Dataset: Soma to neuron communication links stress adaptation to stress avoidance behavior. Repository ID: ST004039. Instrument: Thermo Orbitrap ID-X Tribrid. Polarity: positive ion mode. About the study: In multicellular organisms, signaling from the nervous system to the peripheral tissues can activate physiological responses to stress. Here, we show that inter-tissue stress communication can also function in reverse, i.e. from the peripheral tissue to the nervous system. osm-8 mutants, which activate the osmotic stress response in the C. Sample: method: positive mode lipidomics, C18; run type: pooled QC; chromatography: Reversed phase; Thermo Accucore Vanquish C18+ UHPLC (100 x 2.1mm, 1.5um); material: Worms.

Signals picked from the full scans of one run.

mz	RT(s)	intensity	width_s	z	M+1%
283.1751	40	1.6e6	6	-	-
416.2278	40	1.5e6	5	-	-
344.2278	40	1.5e6	6	-	-
298.0968	40	1.4e6	6	-	-
388.2541	40	1.4e6	6	-	-
432.2802	40	1.3e6	6	-	-
302.1961	40	1.3e6	8	1	19
476.3064	40	9.7e5	6	-	-
300.2017	40	8.6e5	6	-	-
520.3326	40	6.7e5	6	-	-
327.2013	40	5.8e5	6	-	-
564.3590	40	5.7e5	6	-	-
446.2383	40	5.1e5	5	-	-
284.1605	40	4.5e5	6	-	-
608.3853	40	3.5e5	6	-	-
652.4114	40	3.0e5	6	-	-
490.2646	40	3.0e5	8	-	-
504.2803	40	3.0e5	23	-	-
257.1972	40	2.8e5	8	-	-
818.3592	40	1.9e5	14	-	-
349.1832	42	9.6e5	6	-	-
282.2274	42	7.9e5	6	-	-
477.3091	42	7.4e5	9	-	-
255.2430	42	6.9e5	5	-	-
257.2223	42	6.2e5	11	-	-
270.2176	42	5.3e5	8	-	-
356.2696	42	5.1e5	8	-	-
255.2067	42	5.1e5	14	-	-
437.2356	42	4.5e5	5	-	-
256.2016	42	3.3e5	6	-	-
273.2173	42	2.1e5	11	-	-
271.2016	42	1.9e5	12	-	-
286.2012	43	1.7e6	8	-	-
305.1570	43	1.7e6	6	-	-
261.1308	43	1.1e6	6	-	-
321.1310	43	9.7e5	9	-	-
393.2095	43	5.3e5	8	-	-
409.1834	43	5.3e5	9	-	-
350.1808	43	5.1e5	11	-	-
314.1962	43	4.7e5	8	-	-
271.2380	43	4.6e5	9	-	-
269.2223	43	3.9e5	15	-	-
258.1699	43	3.3e5	14	-	-
253.1910	43	2.9e5	14	-	-
283.2379	43	2.4e5	12	-	-
267.1202	43	1.8e5	6	-	-
281.2222	43	1.7e5	12	-	-
313.0894	45	1.7e6	9	-	-
267.0603	45	1.5e6	6	-	-
252.1318	45	1.5e6	6	-	-
280.1631	45	1.3e6	6	-	-
289.1621	45	9.7e5	9	-	-
305.1360	45	8.5e5	6	-	-
518.3112	45	5.6e5	11	-	-
268.1056	45	5.0e5	6	-	-
476.2917	45	4.2e5	26	-	-
453.2094	45	4.1e5	11	-	-
343.1299	45	3.6e5	8	-	-
513.2958	45	3.3e5	6	-	-
497.2359	45	2.9e5	9	-	-
541.3276	45	2.6e5	8	-	-
269.1371	45	2.6e5	18	-	-
519.1964	45	2.4e5	14	-	-
265.1424	45	2.3e5	15	-	-
483.3428	45	1.6e5	15	-	-
585.3746	46	1.5e6	6	1	19
316.2240	46	1.4e6	6	-	-
261.1098	46	1.3e6	8	-	-
317.2098	46	1.1e6	5	-	-
272.1963	46	9.5e5	6	-	-
329.0633	46	8.8e5	8	-	-
300.2169	46	7.0e5	8	-	-
514.3160	46	6.5e5	37	1	51
427.1864	46	5.2e5	6	-	-
272.2584	46	5.2e5	9	-	-
316.1971	46	4.9e5	9	-	-
265.1960	46	4.9e5	6	-	-
258.2427	46	4.9e5	9	-	-
455.3478	46	3.4e5	6	-	-
285.2537	46	3.3e5	8	-	-
289.1411	46	3.0e5	9	-	-
616.3847	46	2.6e5	9	-	-
281.2588	46	2.6e5	9	-	-
267.1802	46	2.4e5	9	-	-
314.2689	46	2.1e5	18	-	-
267.2067	46	1.9e5	15	-	-
308.1341	48	1.2e6	5	-	-
532.3268	48	1.2e6	11	1	35
314.2327	48	1.1e6	8	1	24
529.3850	48	1.0e6	8	1	41
270.2427	48	9.9e5	8	-	-
278.1856	48	8.2e5	8	2	44
724.5106	48	6.9e5	8	1	40
291.1073	48	5.5e5	8	-	-
386.2901	48	4.9e5	8	-	-
267.1564	48	4.9e5	9	-	-
461.2578	48	4.5e5	14	-	-
300.2532	48	4.3e5	24	-	-
259.2015	48	2.9e5	12	-	-
274.2376	48	2.8e5	17	-	-
288.2168	48	2.8e5	18	-	-
287.2328	48	1.8e5	12	-	-
295.2378	48	1.7e5	15	-	-
629.4007	49	1.7e6	6	1	26
273.1671	49	1.1e6	12	1	17
260.2219	49	8.8e5	8	-	-
362.2537	49	8.8e5	9	-	-
256.2270	49	6.9e5	14	-	-
602.3685	49	6.5e5	6	-	-
326.3053	49	6.2e5	6	-	-
284.1855	49	6.2e5	9	-	-
372.2744	49	5.5e5	9	-	-
255.1589	49	5.4e5	24	-	-
630.3750	49	5.3e5	9	-	-
290.2325	49	4.2e5	14	-	-
284.2584	49	3.8e5	14	-	-
386.2537	49	2.6e5	14	-	-
385.1765	49	2.5e5	9	-	-
285.2172	49	2.5e5	17	-	-
284.2219	49	2.0e5	24	-	-
398.2896	49	1.7e5	11	-	-
252.2321	49	1.5e5	14	-	-
643.4164	51	1.3e6	11	1	40
258.2062	51	1.1e6	12	1	19
252.2169	51	9.9e5	6	-	-
406.7852	51	8.1e5	11	-	-
302.2324	51	6.7e5	14	-	-
456.7928	51	5.8e5	8	2	73
610.3808	51	5.5e5	5	-	-
266.2325	51	4.4e5	11	-	-
297.1419	51	4.2e5	9	-	-
268.2117	51	3.6e5	8	-	-
256.1906	51	3.5e5	17	-	-
270.2063	51	3.1e5	14	-	-
266.2113	51	2.7e5	12	-	-
268.2633	51	2.4e5	6	-	-
287.1851	51	2.2e5	12	-	-
260.1491	51	1.8e5	8	-	-
320.2582	52	1.0e6	5	-	-
743.4323	52	8.1e5	9	1	52
661.3482	52	5.7e5	6	-	-
256.2087	52	5.3e5	5	-	-
347.2481	52	5.3e5	6	-	-
286.2375	52	4.1e5	24	-	-
251.1641	52	4.0e5	41	-	-
265.1798	52	3.2e5	31	-	-
289.2484	52	2.6e5	11	-	-
257.1852	52	2.5e5	6	-	-
326.2324	52	1.8e5	18	-	-
332.1702	52	1.7e5	11	-	-
328.2481	54	4.5e5	14	-	-
409.2805	54	4.5e5	6	-	-
306.2063	54	4.4e5	11	-	-
316.2480	54	4.2e5	14	-	-
271.1902	54	4.1e5	18	-	-
264.1956	54	3.1e5	23	-	-
281.1747	54	3.1e5	32	-	-
334.2223	54	3.0e5	15	-	-
812.5626	54	2.9e5	11	-	-
309.2059	54	2.9e5	20	-	-
298.2376	54	2.7e5	15	-	-
326.2688	54	2.4e5	9	-	-
423.3219	54	2.2e5	11	-	-
362.1810	54	2.0e5	9	-	-
327.2165	54	1.8e5	12	-	-
360.2017	54	1.8e5	9	-	-
271.1540	54	1.8e5	76	-	-
400.2696	54	1.6e5	11	-	-
511.4103	55	1.3e6	8	1	39
499.3740	55	6.3e5	11	1	25
272.2219	55	6.2e5	17	-	-
269.1747	55	5.3e5	18	-	-
730.4424	55	5.0e5	8	1	36
250.1801	55	4.7e5	9	-	-
328.2117	55	4.6e5	9	-	-
407.2869	55	4.0e5	15	-	-
279.1954	55	3.4e5	21	-	-
325.2009	55	3.2e5	163	-	-
318.2638	55	2.8e5	14	-	-
290.1961	55	2.8e5	21	-	-
342.3001	55	2.5e5	20	-	-
635.3667	55	2.5e5	6	-	-
394.2438	55	2.1e5	8	-	-
367.2476	55	2.1e5	12	-	-
367.2106	55	1.8e5	8	-	-
292.1755	55	1.8e5	14	-	-
605.2855	57	8.2e5	8	-	-
434.7798	57	7.8e5	11	2	63
316.2382	57	7.1e5	8	-	-
598.3737	57	6.6e5	11	-	-
288.2531	57	5.8e5	11	-	-
634.2944	57	4.2e5	6	-	-
868.5526	57	3.8e5	8	-	-
257.1747	57	3.2e5	23	-	-
325.2371	57	3.1e5	27	-	-
254.2114	57	2.9e5	17	-	-
339.2528	57	2.7e5	67	-	-
262.1800	57	1.5e5	8	-	-
277.2160	57	1.5e5	11	-	-
467.2503	59	6.2e5	8	-	-
262.2011	59	4.8e5	9	-	-
515.3952	59	4.7e5	8	-	-
267.1953	59	4.5e5	24	-	-
698.3895	59	4.1e5	11	-	-
440.2116	59	3.7e5	8	-	-
295.1903	59	3.6e5	49	-	-
279.0932	59	3.1e5	8	-	-
359.2064	59	2.6e5	11	-	-
299.2215	59	2.5e5	20	-	-
306.1911	59	2.4e5	17	-	-
264.1594	59	1.8e5	6	-	-
384.2745	59	1.8e5	27	-	-
416.2642	59	1.8e5	12	-	-
414.3212	59	1.7e5	20	-	-
336.5679	59	1.7e5	6	-	-
434.2743	59	1.6e5	9	-	-
270.1698	59	1.6e5	12	-	-
503.3112	60	1.5e6	23	1	49
574.2856	60	1.2e6	8	1	33
255.1954	60	1.0e6	15	1	21
287.1752	60	9.2e5	8	-	-
368.3522	60	7.2e5	6	-	-
621.3719	60	6.0e5	9	1	38
352.2329	60	5.3e5	6	-	-
257.2110	60	3.9e5	11	-	-
295.2267	60	3.7e5	78	-	-
297.2059	60	3.4e5	27	-	-
428.2273	60	3.1e5	6	-	-
462.2420	60	3.0e5	11	-	-
267.1590	60	2.8e5	18	-	-
285.2059	60	2.2e5	15	-	-
335.2580	60	2.1e5	41	-	-
360.2742	60	2.1e5	21	-	-
277.1433	62	1.4e6	11	-	-
269.2109	62	6.1e5	12	-	-
419.3013	62	5.5e5	9	-	-
281.2110	62	5.0e5	40	-	-
321.2424	62	3.8e5	34	-	-
299.1851	62	3.8e5	9	-	-
460.2892	62	3.5e5	29	1	38
293.2111	62	3.1e5	29	-	-
295.1537	62	2.7e5	18	-	-
317.1358	62	2.6e5	15	-	-
263.2005	62	2.4e5	20	-	-
301.1645	62	2.2e5	184	-	-
418.2436	62	2.1e5	14	-	-
372.2380	62	2.0e5	6	-	-
322.1859	62	1.9e5	18	-	-
313.2372	62	1.9e5	11	-	-
312.2533	62	1.8e5	15	-	-
392.2643	62	1.7e5	9	-	-
838.5418	63	9.2e5	9	1	70
328.2846	63	6.1e5	6	-	-
502.2645	63	5.9e5	12	-	-
701.3795	63	4.9e5	11	1	48
330.2639	63	3.4e5	14	-	-
324.3261	63	3.2e5	9	-	-
304.1754	63	2.8e5	17	-	-
449.3482	63	2.7e5	6	-	-
337.2371	63	2.4e5	34	-	-
557.2784	63	2.3e5	9	-	-
355.2478	63	1.8e5	17	-	-
512.2850	63	1.8e5	12	-	-
1007.6889	63	1.8e5	8	-	-
530.2957	63	1.7e5	11	-	-
477.3797	65	1.4e6	11	1	29
504.3476	65	8.6e5	12	2	56
398.2408	65	6.6e5	11	1	29
452.2256	65	6.1e5	8	-	-
278.1467	65	4.9e5	8	-	-
435.3330	65	3.2e5	8	-	-
353.2683	65	3.2e5	20	-	-
527.3691	65	2.7e5	11	-	-
340.2116	65	2.6e5	12	-	-
299.1212	65	2.5e5	6	-	-
370.2950	65	2.4e5	20	-	-
354.2637	65	1.9e5	18	-	-
434.3119	66	6.7e5	9	-	-
501.2956	66	6.5e5	21	-	-
283.2266	66	4.1e5	26	-	-
279.2318	66	3.5e5	50	-	-
457.2948	66	3.0e5	15	-	-
289.1908	66	2.7e5	11	-	-
731.3399	66	2.2e5	6	-	-
415.2349	68	1.0e6	14	-	-
545.3220	68	9.8e5	20	-	-
340.2481	68	9.7e5	5	-	-
415.1823	68	6.5e5	12	-	-
432.2628	68	4.6e5	11	-	-
507.2197	68	4.6e5	8	-	-
485.2381	68	4.4e5	6	-	-
520.2750	68	3.9e5	9	-	-
432.2064	68	3.9e5	8	-	-
297.1331	68	3.7e5	21	-	-
818.3594	68	3.2e5	6	-	-
503.2678	68	2.9e5	14	-	-
448.2535	69	1.7e6	11	1	28
453.2091	69	4.9e5	15	-	-
463.8012	69	4.3e5	18	-	-
398.3262	69	3.5e5	15	-	-
486.2853	69	2.9e5	12	-	-
598.3823	69	2.9e5	26	-	-
446.2535	71	1.5e6	18	1	28
277.1068	71	8.9e5	11	-	-
416.1963	71	7.6e5	14	-	-
472.2689	71	6.4e5	12	-	-
279.1225	71	5.7e5	15	-	-
476.2641	71	5.1e5	11	-	-
341.1957	71	4.6e5	12	-	-
464.3021	71	4.6e5	15	-	-
530.3440	71	4.4e5	8	-	-
263.1276	71	3.5e5	17	-	-
502.2794	71	3.3e5	26	-	-
431.2061	71	3.1e5	20	-	-
414.9850	71	2.9e5	12	-	-
446.2378	71	2.8e5	14	-	-
390.2122	71	2.5e5	76	-	-
335.2214	71	2.0e5	18	-	-
289.2161	71	2.0e5	18	-	-
432.2525	72	1.7e6	11	-	-
432.2572	72	1.4e6	8	-	-
250.1184	72	1.3e6	8	-	-
507.2810	72	1.2e6	8	-	-
432.2221	72	1.1e6	15	-	-
415.1877	72	9.5e5	14	-	-
531.1521	72	8.1e5	14	1	46
467.3480	72	7.4e5	15	-	-
435.1984	72	6.5e5	11	-	-
432.2128	72	5.7e5	12	-	-
513.1795	72	4.6e5	14	-	-
463.2779	72	3.9e5	20	-	-
664.3225	72	3.6e5	6	-	-
415.4405	72	3.4e5	14	-	-
846.4947	72	3.3e5	11	-	-
414.2845	72	2.7e5	11	-	-
548.3740	74	4.6e5	15	-	-
546.3257	74	4.4e5	15	-	-
458.2747	74	3.5e5	8	-	-
290.2114	74	3.5e5	15	-	-
367.2476	74	3.1e5	11	-	-
926.5934	74	2.4e5	9	-	-
334.2375	75	7.4e5	6	-	-
283.1903	75	6.8e5	15	-	-
268.2269	75	4.5e5	14	-	-
344.2430	75	2.8e5	23	-	-
285.1697	75	2.3e5	218	-	-
365.2684	75	2.1e5	37	-	-
757.4478	77	3.7e5	21	1	45
397.7978	77	2.7e5	12	-	-
311.2216	77	2.4e5	34	-	-
285.2060	77	1.7e5	24	-	-
513.8090	78	4.4e5	17	-	-
438.2612	78	4.1e5	6	-	-
409.1748	78	3.6e5	6	-	-
266.2477	78	3.3e5	9	-	-
548.8757	78	2.2e5	11	-	-
342.2274	78	1.4e5	84	-	-
743.4323	80	7.0e5	8	1	47
307.2266	80	5.1e5	18	-	-
404.2195	80	3.2e5	9	-	-
270.2427	80	2.7e5	9	-	-
474.2969	80	2.1e5	6	-	-
502.2644	80	1.5e5	15	-	-
277.2162	80	1.4e5	62	-	-
370.2951	81	4.5e5	12	1	22
504.2801	81	3.0e5	14	-	-
1026.6107	81	2.6e5	20	1	51
430.2699	81	2.5e5	11	-	-
263.0814	81	1.8e5	8	-	-
261.1849	81	1.6e5	11	-	-
265.2161	83	4.0e5	32	-	-
611.3900	83	2.8e5	11	-	-
474.2489	83	2.0e5	11	-	-
342.3001	83	1.9e5	29	-	-
364.1885	83	1.5e5	9	-	-
304.2998	84	9.3e5	11	1	19
297.2423	84	4.0e5	96	1	25
546.2698	84	2.3e5	9	-	-
628.2962	84	1.7e5	11	-	-
574.3008	84	1.7e5	9	-	-
426.3214	84	1.6e5	32	-	-
429.2270	86	3.5e5	14	-	-
358.2951	86	3.1e5	14	-	-
368.3158	86	2.6e5	15	-	-
518.2750	86	2.0e5	9	-	-
490.2433	86	1.7e5	12	-	-
271.1904	86	1.6e5	55	-	-
309.2424	88	4.5e5	37	1	24
307.2631	88	4.3e5	23	-	-
267.1591	88	2.4e5	316	-	-
359.1786	88	2.2e5	14	-	-
466.2923	88	1.7e5	9	-	-
370.3315	88	1.6e5	46	-	-
400.2693	88	1.4e5	52	-	-
503.3246	89	1.3e6	9	1	26
388.2416	89	1.1e6	12	1	23
1051.7150	89	8.3e5	12	1	66
625.4420	89	8.0e5	6	1	40
478.3010	89	2.0e5	53	-	-
309.2060	89	1.8e5	55	-	-
